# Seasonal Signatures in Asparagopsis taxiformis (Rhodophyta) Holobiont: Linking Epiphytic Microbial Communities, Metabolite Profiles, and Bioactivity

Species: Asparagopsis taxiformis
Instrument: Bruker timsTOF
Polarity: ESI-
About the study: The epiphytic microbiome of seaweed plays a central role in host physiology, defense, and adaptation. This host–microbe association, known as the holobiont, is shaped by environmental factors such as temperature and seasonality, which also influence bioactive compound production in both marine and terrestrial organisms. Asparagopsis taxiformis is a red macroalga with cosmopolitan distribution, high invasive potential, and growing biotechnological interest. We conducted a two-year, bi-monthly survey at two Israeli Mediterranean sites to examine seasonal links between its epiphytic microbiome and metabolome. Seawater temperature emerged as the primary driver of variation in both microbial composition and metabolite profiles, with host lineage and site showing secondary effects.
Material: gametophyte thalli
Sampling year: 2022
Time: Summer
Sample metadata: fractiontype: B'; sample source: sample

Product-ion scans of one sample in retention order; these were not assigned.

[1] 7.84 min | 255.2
```
255.2:0.144
255.2:1.000
```

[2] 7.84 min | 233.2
```
233.2:1.000
```

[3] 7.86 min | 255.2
```
255.2:1.000
```

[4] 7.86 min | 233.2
```
233.2:1.000
```

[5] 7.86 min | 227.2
```
123.0:0.458
227.2:1.000
```

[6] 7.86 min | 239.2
```
221.1:1.000
```

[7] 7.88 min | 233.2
```
233.2:1.000
```

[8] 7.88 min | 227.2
```
188.9:0.662
227.2:1.000
```

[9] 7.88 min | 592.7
```
126.9:1.000
```

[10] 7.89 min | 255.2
```
204.5:0.096
255.2:1.000
```

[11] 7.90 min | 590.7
```
126.9:1.000
159.9:0.341
389.0:0.287
```

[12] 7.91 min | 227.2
```
227.2:1.000
```

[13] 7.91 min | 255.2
```
255.2:1.000
```

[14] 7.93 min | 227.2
```
126.9:0.054
226.8:0.050
227.2:1.000
```

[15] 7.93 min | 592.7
```
126.9:1.000
```

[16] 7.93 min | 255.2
```
255.2:1.000
```

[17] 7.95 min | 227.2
```
209.2:0.034
227.2:0.018
227.2:1.000
```

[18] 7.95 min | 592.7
```
126.9:1.000
162.8:0.344
```

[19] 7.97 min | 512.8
```
126.9:1.000
162.8:0.708
512.6:0.379
```

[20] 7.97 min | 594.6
```
126.9:1.000
160.8:0.495
162.8:0.182
238.8:0.200
252.7:0.223
```

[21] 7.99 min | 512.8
```
126.9:1.000
429.3:0.742
469.2:0.621
```

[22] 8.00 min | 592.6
```
126.9:1.000
```

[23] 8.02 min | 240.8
```
239.2:1.000
```

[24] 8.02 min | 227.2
```
207.0:0.022
227.2:1.000
```

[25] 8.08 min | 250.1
```
250.1:1.000
```

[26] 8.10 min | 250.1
```
250.1:1.000
```

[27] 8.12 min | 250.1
```
250.1:1.000
```

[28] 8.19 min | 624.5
```
126.9:1.000
624.5:0.248
```

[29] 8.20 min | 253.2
```
178.5:0.070
253.2:1.000
```

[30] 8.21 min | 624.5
```
126.9:1.000
327.1:0.193
493.2:0.228
```

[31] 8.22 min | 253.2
```
253.2:1.000
```

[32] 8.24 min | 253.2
```
253.2:1.000
```

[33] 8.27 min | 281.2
```
281.2:1.000
```

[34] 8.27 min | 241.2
```
241.2:1.000
```

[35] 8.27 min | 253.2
```
206.2:0.034
253.2:1.000
```

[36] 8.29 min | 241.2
```
241.2:1.000
```

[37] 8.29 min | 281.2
```
281.2:1.000
```

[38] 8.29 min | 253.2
```
253.1:0.033
253.2:1.000
```

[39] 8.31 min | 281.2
```
281.2:1.000
```

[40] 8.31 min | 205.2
```
189.1:0.031
205.2:1.000
```

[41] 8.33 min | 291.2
```
291.2:1.000
```

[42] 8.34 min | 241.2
```
213.1:0.047
241.2:1.000
```

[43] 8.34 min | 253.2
```
235.2:0.052
253.2:1.000
```

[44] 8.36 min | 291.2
```
291.2:1.000
```

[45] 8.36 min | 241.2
```
113.0:0.054
241.2:1.000
```

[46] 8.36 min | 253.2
```
253.2:1.000
```

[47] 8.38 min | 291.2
```
291.2:1.000
```

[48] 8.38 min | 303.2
```
242.2:1.000
303.2:0.404
```

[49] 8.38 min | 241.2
```
241.2:1.000
```

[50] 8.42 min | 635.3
```
126.9:1.000
303.2:0.606
304.2:0.158
599.4:0.113
```

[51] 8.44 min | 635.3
```
126.9:1.000
303.2:0.543
```

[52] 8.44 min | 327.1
```
184.7:0.188
245.2:0.193
327.1:1.000
```

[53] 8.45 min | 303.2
```
219.1:0.472
241.2:0.145
242.2:1.000
289.2:0.207
303.2:0.728
```

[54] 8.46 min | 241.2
```
241.2:1.000
241.2:0.018
```

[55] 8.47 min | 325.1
```
241.2:0.174
245.2:0.295
325.1:1.000
```

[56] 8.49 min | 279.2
```
279.2:1.000
```

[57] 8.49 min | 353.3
```
335.3:0.163
353.3:1.000
```

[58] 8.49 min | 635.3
```
126.9:1.000
166.9:0.165
303.2:0.199
```

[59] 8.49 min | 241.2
```
223.2:0.029
241.2:1.000
```

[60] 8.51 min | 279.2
```
279.0:0.035
279.2:1.000
279.3:0.029
```
